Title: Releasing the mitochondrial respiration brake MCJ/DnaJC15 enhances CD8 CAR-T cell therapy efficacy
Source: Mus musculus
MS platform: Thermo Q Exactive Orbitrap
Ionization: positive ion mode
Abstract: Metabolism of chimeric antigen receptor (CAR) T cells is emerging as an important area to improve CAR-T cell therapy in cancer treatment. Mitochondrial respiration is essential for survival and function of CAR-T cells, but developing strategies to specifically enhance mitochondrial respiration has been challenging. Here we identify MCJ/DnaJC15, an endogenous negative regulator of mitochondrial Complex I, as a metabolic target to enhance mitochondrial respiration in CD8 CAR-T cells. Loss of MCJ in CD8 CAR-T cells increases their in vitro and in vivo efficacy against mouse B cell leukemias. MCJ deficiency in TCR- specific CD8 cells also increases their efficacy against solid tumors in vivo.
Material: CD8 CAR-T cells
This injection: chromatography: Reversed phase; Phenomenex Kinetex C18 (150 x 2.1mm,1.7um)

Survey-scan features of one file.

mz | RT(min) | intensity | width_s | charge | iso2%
110.020 | 0.03 | 3.2e6 | 3 | - | -
89.507 | 0.03 | 8.9e6 | 2 | - | -
98.512 | 0.05 | 7.7e6 | 2 | - | -
89.507 | 0.05 | 7.6e6 | 1 | - | -
110.020 | 0.05 | 2.7e6 | 2 | - | -
90.526 | 0.06 | 3.4e6 | 1 | - | -
81.521 | 0.06 | 2.7e6 | 2 | - | -
182.985 | 0.06 | 2.1e6 | 6 | - | -
90.526 | 0.07 | 3.3e6 | 3 | - | -
89.507 | 0.07 | 7.2e6 | 1 | - | -
98.512 | 0.07 | 6.7e6 | 1 | - | -
98.512 | 0.08 | 6.8e6 | 2 | - | -
98.512 | 0.09 | 6.4e6 | 1 | - | -
81.521 | 0.12 | 2.7e6 | 5 | - | -
89.507 | 0.12 | 6.4e6 | 2 | - | -
98.512 | 0.15 | 6.0e6 | 5 | - | -
110.020 | 0.15 | 2.2e6 | 2 | - | -
182.985 | 0.15 | 1.8e6 | 4 | - | -
141.959 | 0.16 | 1.8e6 | 4 | - | -
89.507 | 0.17 | 6.3e6 | 5 | - | -
113.964 | 0.17 | 1.4e6 | 4 | - | -
90.526 | 0.18 | 3.4e6 | 3 | - | -
113.964 | 0.21 | 1.4e6 | 21 | - | -
81.521 | 0.21 | 2.7e6 | 5 | - | -
182.985 | 0.22 | 1.7e6 | 6 | - | -
98.512 | 0.23 | 5.3e6 | 2 | - | -
98.512 | 0.24 | 5.7e6 | 2 | - | -
110.020 | 0.25 | 2.2e6 | 5 | - | -
141.959 | 0.25 | 1.7e6 | 21 | - | -
99.512 | 0.26 | 1.4e6 | 1 | - | -
89.507 | 0.27 | 5.9e6 | 1 | - | -
182.985 | 0.34 | 1.6e6 | 12 | - | -
98.512 | 0.35 | 5.4e6 | 5 | - | -
89.507 | 0.36 | 5.4e6 | 2 | - | -
89.507 | 0.37 | 5.8e6 | 2 | - | -
90.526 | 0.37 | 3.3e6 | 2 | - | -
81.521 | 0.37 | 2.7e6 | 3 | - | -
90.526 | 0.40 | 3.1e6 | 2 | - | -
110.020 | 0.42 | 2.0e6 | 5 | - | -
98.512 | 0.43 | 5.0e6 | 1 | - | -
158.961 | 0.43 | 2.8e6 | 29 | - | -
81.521 | 0.43 | 2.8e6 | 6 | - | -
90.526 | 0.46 | 3.1e6 | 1 | - | -
98.512 | 0.52 | 5.5e6 | 6 | - | -
89.507 | 0.52 | 5.5e6 | 4 | - | -
99.512 | 0.52 | 1.5e6 | 7 | - | -
90.526 | 0.53 | 3.6e6 | 4 | - | -
182.985 | 0.53 | 1.4e6 | 4 | - | -
336.268 | 0.53 | 1.4e6 | 3 | 3 | -
347.253 | 0.53 | 1.4e6 | 2 | 1 | -
375.291 | 0.53 | 1.4e6 | 2 | - | -
343.605 | 0.54 | 6.9e7 | 2 | - | -
337.602 | 0.54 | 6.2e7 | 2 | 1 | 2
349.609 | 0.54 | 4.9e7 | 2 | - | -
355.612 | 0.54 | 3.7e7 | 2 | 1 | 6
329.930 | 0.54 | 3.2e7 | 2 | - | -
331.598 | 0.54 | 2.7e7 | 2 | - | -
323.926 | 0.54 | 1.6e7 | 2 | - | -
346.933 | 0.54 | 1.6e7 | 2 | 1 | 3
351.277 | 0.54 | 1.5e7 | 2 | - | -
345.274 | 0.54 | 1.1e7 | 2 | 1 | 13
352.937 | 0.54 | 1.1e7 | 2 | 1 | -
361.616 | 0.54 | 1.1e7 | 2 | - | -
341.937 | 0.54 | 9.8e6 | 2 | - | -
339.261 | 0.54 | 9.6e6 | 2 | - | -
340.930 | 0.54 | 9.3e6 | 2 | - | -
505.886 | 0.54 | 8.8e6 | 2 | 1 | -
363.284 | 0.54 | 8.5e6 | 2 | - | -
325.595 | 0.54 | 6.8e6 | 2 | 1 | 6
369.288 | 0.54 | 6.6e6 | 2 | - | -
337.936 | 0.54 | 6.0e6 | 2 | 3 | -
544.410 | 0.54 | 6.0e6 | 2 | 1 | -
345.265 | 0.54 | 5.4e6 | 2 | - | -
349.943 | 0.54 | 5.1e6 | 2 | 3 | -
358.940 | 0.54 | 5.0e6 | 2 | - | -
339.270 | 0.54 | 4.5e6 | 2 | - | -
355.947 | 0.54 | 4.1e6 | 2 | 3 | -
364.944 | 0.54 | 4.0e6 | 2 | - | -
340.277 | 0.54 | 3.8e6 | 2 | - | -
510.878 | 0.54 | 3.6e6 | 2 | - | -
526.399 | 0.54 | 3.4e6 | 2 | - | -
334.926 | 0.54 | 3.3e6 | 2 | - | -
535.405 | 0.54 | 2.9e6 | 2 | - | -
542.886 | 0.54 | 2.9e6 | 2 | - | -
517.394 | 0.54 | 2.6e6 | 2 | - | -
331.933 | 0.54 | 2.5e6 | 2 | 3 | -
342.590 | 0.54 | 2.5e6 | 2 | 1 | -
501.873 | 0.54 | 2.2e6 | 2 | - | -
327.254 | 0.54 | 2.1e6 | 3 | - | -
351.612 | 0.54 | 2.0e6 | 2 | 3 | -
354.605 | 0.54 | 2.0e6 | 2 | - | -
382.963 | 0.54 | 1.8e6 | 2 | - | -
366.612 | 0.54 | 1.8e6 | 2 | - | -
540.397 | 0.54 | 1.7e6 | 2 | - | -
376.960 | 0.54 | 1.7e6 | 2 | - | -
305.916 | 0.54 | 1.7e6 | 2 | - | -
343.273 | 0.54 | 1.6e6 | 2 | - | -
350.262 | 0.54 | 1.6e6 | 3 | - | -
328.270 | 0.54 | 1.6e6 | 2 | - | -
363.619 | 0.54 | 1.5e6 | 2 | - | -
370.947 | 0.54 | 1.5e6 | 2 | - | -
334.274 | 0.54 | 1.5e6 | 2 | - | -
349.277 | 0.54 | 1.5e6 | 2 | - | -
316.254 | 0.54 | 1.4e6 | 2 | - | -
335.933 | 0.54 | 2.0e7 | 2 | - | -
357.281 | 0.54 | 1.6e7 | 2 | - | -
514.891 | 0.54 | 1.2e7 | 2 | 1 | -
333.258 | 0.54 | 7.2e6 | 2 | - | -
343.940 | 0.54 | 6.8e6 | 2 | 3 | -
317.922 | 0.54 | 5.6e6 | 2 | - | -
519.883 | 0.54 | 5.4e6 | 2 | 1 | -
528.889 | 0.54 | 5.4e6 | 2 | - | -
537.894 | 0.54 | 3.4e6 | 2 | - | -
356.265 | 0.54 | 2.7e6 | 2 | - | -
330.264 | 0.54 | 2.5e6 | 2 | 3 | -
348.593 | 0.54 | 2.4e6 | 2 | 1 | -
524.876 | 0.54 | 2.3e6 | 2 | - | -
360.609 | 0.54 | 2.0e6 | 2 | - | -
491.888 | 0.54 | 1.9e6 | 2 | - | -
311.919 | 0.54 | 1.8e6 | 2 | - | -
319.591 | 0.54 | 1.5e6 | 2 | - | -
533.881 | 0.54 | 1.5e6 | 2 | - | -
353.271 | 0.54 | 1.4e6 | 2 | 3 | -
351.921 | 0.54 | 1.4e6 | 3 | - | -
130.008 | 0.55 | 1.5e7 | 1 | - | -
143.040 | 0.55 | 1.1e7 | 1 | - | -
176.013 | 0.55 | 7.0e6 | 2 | - | -
120.024 | 0.55 | 6.5e6 | 1 | - | -
523.896 | 0.55 | 5.3e6 | 2 | - | -
496.880 | 0.55 | 3.5e6 | 2 | - | -
120.024 | 0.56 | 4.1e7 | 1 | - | -
159.006 | 0.56 | 2.0e7 | 1 | - | -
199.029 | 0.56 | 1.3e7 | 1 | - | -
372.930 | 0.56 | 3.4e6 | 2 | - | -
378.933 | 0.56 | 2.6e6 | 1 | - | -
382.261 | 0.56 | 2.2e6 | 2 | - | -
368.586 | 0.56 | 2.0e6 | 2 | - | -
376.258 | 0.56 | 1.9e6 | 2 | - | -
359.254 | 0.56 | 1.9e6 | 2 | - | -
369.602 | 0.56 | 1.6e6 | 2 | - | -
365.258 | 0.56 | 1.6e6 | 2 | - | -
207.985 | 0.56 | 1.4e6 | 2 | - | -
370.254 | 0.56 | 1.4e6 | 2 | - | -
366.926 | 0.56 | 3.6e6 | 2 | - | -
408.258 | 0.56 | 1.6e6 | 1 | - | -
388.265 | 0.56 | 1.5e6 | 2 | - | -
357.595 | 0.56 | 1.5e6 | 2 | - | -
353.251 | 0.56 | 1.4e6 | 2 | - | -
116.976 | 0.57 | 7.7e6 | 1 | - | -
406.276 | 0.57 | 1.4e6 | 2 | - | -
157.998 | 0.57 | 5.2e6 | 4 | - | -
157.997 | 0.57 | 2.2e6 | 2 | - | -
130.004 | 0.58 | 1.9e6 | 3 | - | -
143.035 | 0.58 | 1.4e6 | 1 | - | -
116.976 | 0.59 | 1.2e7 | 1 | - | -
319.941 | 0.59 | 3.1e6 | 4 | - | -
255.453 | 0.59 | 2.3e6 | 4 | - | -
287.461 | 0.59 | 1.7e6 | 4 | - | -
102.013 | 0.59 | 4.7e7 | 2 | - | -
231.979 | 0.59 | 9.3e6 | 5 | 2 | -
294.448 | 0.59 | 3.4e6 | 4 | - | -
396.420 | 0.59 | 2.6e6 | 4 | - | -
88.981 | 0.59 | 2.0e6 | 4 | - | -
370.443 | 0.59 | 1.7e6 | 4 | - | -
229.477 | 0.60 | 4.0e6 | 4 | - | -
296.938 | 0.60 | 3.6e6 | 4 | - | -
322.443 | 0.60 | 3.1e6 | 4 | - | -
340.925 | 0.60 | 2.9e6 | 3 | - | -
414.430 | 0.60 | 2.0e6 | 4 | - | -
331.919 | 0.60 | 1.8e6 | 1 | - | -
326.927 | 0.60 | 1.7e6 | 4 | - | -
513.899 | 0.60 | 1.6e6 | 3 | - | -
282.940 | 0.60 | 1.6e6 | 4 | - | -
333.938 | 0.60 | 1.4e6 | 4 | - | -
340.454 | 0.60 | 5.2e6 | 4 | - | -
326.456 | 0.60 | 4.2e6 | 4 | - | -
416.920 | 0.60 | 3.1e6 | 4 | - | -
391.427 | 0.60 | 3.0e6 | 3 | - | -
366.430 | 0.60 | 2.2e6 | 4 | - | -
273.966 | 0.60 | 2.1e6 | 4 | - | -
236.977 | 0.60 | 1.8e6 | 4 | - | -
375.435 | 0.60 | 1.7e6 | 4 | - | -
273.464 | 0.61 | 1.8e7 | 4 | - | -
264.459 | 0.61 | 9.2e6 | 4 | - | -
270.974 | 0.61 | 8.8e6 | 4 | - | -
284.972 | 0.61 | 8.4e6 | 4 | - | -
331.448 | 0.61 | 4.9e6 | 4 | 2 | -
354.922 | 0.61 | 3.1e6 | 3 | - | -
255.924 | 0.61 | 2.3e6 | 4 | - | -
268.472 | 0.61 | 2.2e6 | 4 | - | -
474.905 | 0.61 | 2.1e6 | 2 | - | -
428.899 | 0.61 | 1.7e6 | 4 | - | -
149.014 | 0.61 | 1.7e6 | 4 | - | -
460.907 | 0.61 | 1.6e6 | 2 | - | -
522.904 | 0.61 | 1.6e6 | 3 | - | -
259.968 | 0.61 | 1.5e6 | 4 | - | -
421.912 | 0.61 | 1.4e6 | 3 | - | -
120.024 | 0.61 | 1.2e8 | 4 | 1 | 1
194.966 | 0.61 | 3.7e7 | 3 | - | -
171.034 | 0.61 | 2.0e7 | 3 | 1 | 15
